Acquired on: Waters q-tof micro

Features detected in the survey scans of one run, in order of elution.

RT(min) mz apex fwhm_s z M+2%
1.18 556.443 4.9e3 3 1 13
1.19 518.323 2.0e3 3 - -
1.19 104.107 2.5e3 5 - -
1.21 512.415 5.8e3 3 1 -
1.21 352.322 2.7e3 3 1 -
1.22 710.394 7.7e3 4 - -
1.22 681.342 1.0e4 4 - -
1.24 451.364 3.0e3 3 - -
1.24 711.395 2.9e3 3 - -
1.24 468.388 3.4e3 4 1 -
1.24 697.364 3.2e3 4 1 -
1.24 428.372 3.0e3 3 1 -
1.24 256.300 3.0e3 3 1 -
1.25 242.283 1.4e3 2 1 -
1.25 424.362 2.3e3 3 - -
1.26 426.355 2.0e3 1 - -
1.26 338.340 1.6e3 2 - -
1.26 407.336 4.9e3 3 1 -
1.26 434.342 2.4e3 2 - -
1.28 363.310 5.6e3 3 1 -
1.30 480.344 8.8e3 3 1 -
1.31 658.508 1.4e3 3 1 -
1.31 319.283 2.8e3 3 1 -
1.33 614.480 1.5e3 5 1 18
1.34 506.358 1.5e3 3 1 -
1.35 482.360 1.2e4 3 1 3
1.35 570.457 1.8e3 3 - -
1.36 270.316 1.2e4 3 1 3
1.37 438.301 1.6e3 2 - -
1.37 330.337 7.2e3 2 1 -
1.38 526.430 2.3e3 3 - -
1.38 195.123 1.6e3 6 - -
1.38 510.354 1.3e3 3 - -
1.38 621.309 4.7e3 3 1 -
1.38 508.375 3.7e3 3 1 -
1.38 666.363 1.6e3 2 - -
1.39 338.342 2.0e3 11 1 -
1.39 654.390 2.1e3 6 - -
1.41 866.603 4.1e3 3 2 -
1.41 1163.784 3.9e3 3 - -
1.41 545.406 3.0e3 4 - -
1.41 1181.814 2.1e3 2 1 -
1.41 647.369 2.1e3 2 1 -
1.41 563.660 7.0e3 1 - -
1.41 1148.316 4.3e3 2 - -
1.41 582.392 4.2e3 3 2 -
1.41 563.801 3.6e3 2 - -
1.41 563.633 2.4e3 2 - -
1.41 863.596 2.2e3 3 2 -
1.42 1164.788 2.4e3 4 1 -
1.42 301.186 1.9e3 2 2 -
1.42 1150.813 1.5e3 3 1 -
1.42 104.107 3.7e3 5 - -
1.42 482.406 1.8e3 2 - -
1.43 602.378 1.1e4 5 1 -
1.43 653.387 5.6e3 5 - -
1.45 421.350 1.5e3 3 - -
1.47 428.374 5.3e3 3 1 -
1.47 377.326 2.5e3 3 - -
1.50 672.523 1.4e3 3 1 -
1.50 392.294 1.4e3 2 - -
1.53 326.305 4.3e3 3 - -
1.53 628.499 1.7e3 3 - -
1.54 565.432 1.7e3 2 1 -
1.56 436.355 5.3e3 3 - -
1.56 104.107 1.6e3 4 - -
1.56 584.468 1.5e3 3 - -
1.58 256.263 1.9e3 3 - -
1.59 430.388 5.9e3 3 - -
1.59 515.297 1.4e3 3 - -
1.59 540.445 2.0e3 3 1 -
1.60 550.383 2.0e3 2 - -
1.60 363.180 2.8e3 3 - -
1.61 102.128 2.7e3 11 - -
1.61 173.133 5.9e3 3 - -
1.61 237.150 5.5e3 4 - -
1.61 266.172 6.1e3 4 - -
1.61 191.143 2.4e3 3 - -
1.61 147.116 1.5e3 2 - -
1.61 793.627 1.4e3 2 - -
1.62 431.385 9.5e3 3 1 5
1.62 193.159 8.6e3 3 1 -
1.62 221.175 7.1e3 4 - -
1.62 226.180 4.1e3 3 - -
1.62 362.304 3.7e3 3 - -
1.62 209.155 3.4e3 3 1 -
1.62 210.186 2.8e3 3 - -
1.62 222.181 2.6e3 3 1 -
1.62 109.101 2.5e3 3 - -
1.62 133.101 2.3e3 3 - -
1.62 95.086 2.3e3 3 - -
1.62 147.117 2.1e3 3 - -
1.62 220.168 1.5e3 4 - -
1.62 250.178 1.2e4 3 1 -
1.62 211.170 3.9e3 3 - -
1.62 406.290 2.6e3 2 - -
1.62 198.185 2.0e3 2 - -
1.62 163.149 3.6e3 3 1 -
1.62 209.153 3.0e3 3 1 -
1.62 149.133 1.8e3 4 - -
1.62 209.173 1.7e3 2 - -
1.62 496.420 1.6e3 2 - -
1.63 266.151 3.3e3 4 - -
1.63 283.285 1.7e3 3 - -
1.63 244.191 1.5e3 3 - -
1.63 422.268 2.2e3 3 - -
1.64 282.279 6.3e3 3 - -
1.64 482.324 3.0e3 3 1 -
1.64 369.383 2.1e3 3 1 -
1.65 388.393 1.7e3 3 1 -
1.65 435.368 1.6e3 2 - -
1.69 391.342 1.8e3 4 - -
1.71 425.285 2.6e3 4 - -
1.72 221.175 7.6e3 3 - -
1.72 508.376 6.6e3 3 1 -
1.72 163.148 5.5e3 3 1 -
1.72 198.185 2.9e3 2 1 -
1.72 222.182 2.5e3 2 - -
1.72 109.101 2.4e3 3 - -
1.72 95.086 1.7e3 3 - -
1.72 430.361 1.5e3 2 - -
1.72 444.382 1.4e3 3 - -
1.72 408.309 9.4e3 3 1 6
1.72 175.149 9.2e3 3 1 -
1.72 181.159 6.3e3 3 - -
1.72 211.169 2.9e3 3 - -
1.72 133.101 1.6e3 3 - -
1.72 209.155 1.5e3 2 - -
1.72 250.178 1.1e4 3 1 -
1.72 431.384 7.9e3 3 1 -
1.72 237.149 6.7e3 4 1 16
1.72 193.159 6.3e3 3 1 -
1.72 173.133 3.3e3 3 - -
1.72 226.180 2.2e3 3 - -
1.72 220.167 2.0e3 3 - -
1.72 81.018 1.5e3 3 - -
1.73 362.303 3.3e3 4 - -
1.73 229.199 2.1e3 2 1 -
1.73 227.164 2.4e3 3 - -
1.73 121.102 1.6e3 3 - -
1.79 104.107 1.8e3 3 - -
1.80 510.391 4.0e3 3 1 -
1.83 338.342 2.2e3 18 - -
1.84 466.331 1.4e3 2 - -
1.85 384.382 2.9e3 3 - -
1.85 385.387 1.5e3 2 1 -
1.90 591.449 3.5e3 4 1 -
1.91 301.211 3.5e3 2 - -
1.94 379.318 1.6e3 2 1 -
1.95 396.455 1.5e3 3 - -
1.99 328.321 1.6e3 3 - -
2.04 971.565 2.1e3 3 1 23
2.07 464.384 1.7e3 3 - -
2.11 310.311 8.6e3 4 1 -
2.20 336.327 3.8e3 3 1 -
2.21 319.300 2.5e3 3 - -
2.21 803.543 1.0e4 2 1 14
2.21 436.343 7.2e3 3 1 -
2.21 279.160 6.5e3 3 1 -
2.21 167.034 1.0e4 3 1 -
2.22 410.469 1.4e3 3 1 -
2.23 666.369 3.0e3 3 1 -
2.24 621.311 5.2e3 3 1 -
2.24 659.265 3.1e3 3 - -
2.25 679.366 2.2e3 2 1 16
2.25 643.290 2.1e3 3 - -
2.27 536.407 2.5e3 3 - -
2.27 129.055 1.5e3 3 - -
2.28 371.316 1.8e3 3 - -
2.28 393.298 5.1e3 3 1 -
2.30 1027.588 3.1e3 3 1 -
2.31 144.983 1.4e3 4 - -
2.34 622.445 1.7e3 3 - -
2.34 748.546 1.7e3 4 - -
2.34 822.564 1.8e3 3 1 -
2.38 648.458 1.4e3 2 - -
2.39 298.311 2.7e3 3 1 -
2.39 723.536 2.1e3 2 - -
2.40 494.357 2.7e3 4 - -
2.40 723.550 1.6e3 2 - -
2.41 722.533 5.4e3 3 - -
2.45 934.641 4.6e3 2 1 26
2.46 748.548 1.1e4 4 1 13
2.46 939.595 1.8e3 5 1 24
2.46 958.577 1.6e3 3 - -
2.48 798.564 4.9e3 3 1 22
2.49 368.426 4.3e3 3 1 -
2.50 746.533 2.8e3 4 1 -
2.50 824.576 1.9e3 2 - -
2.50 796.544 1.7e3 3 - -
2.51 774.563 1.5e3 2 - -
2.52 772.542 2.0e3 2 - -
2.52 734.539 3.4e3 3 1 -
2.52 329.242 2.0e3 2 1 -
2.52 770.524 1.4e3 2 - -
2.53 298.310 1.4e3 2 - -
2.57 775.562 1.6e3 2 - -
2.59 774.565 4.3e3 4 1 26
2.62 822.481 5.5e3 3 1 -
2.66 748.548 4.5e3 3 1 16
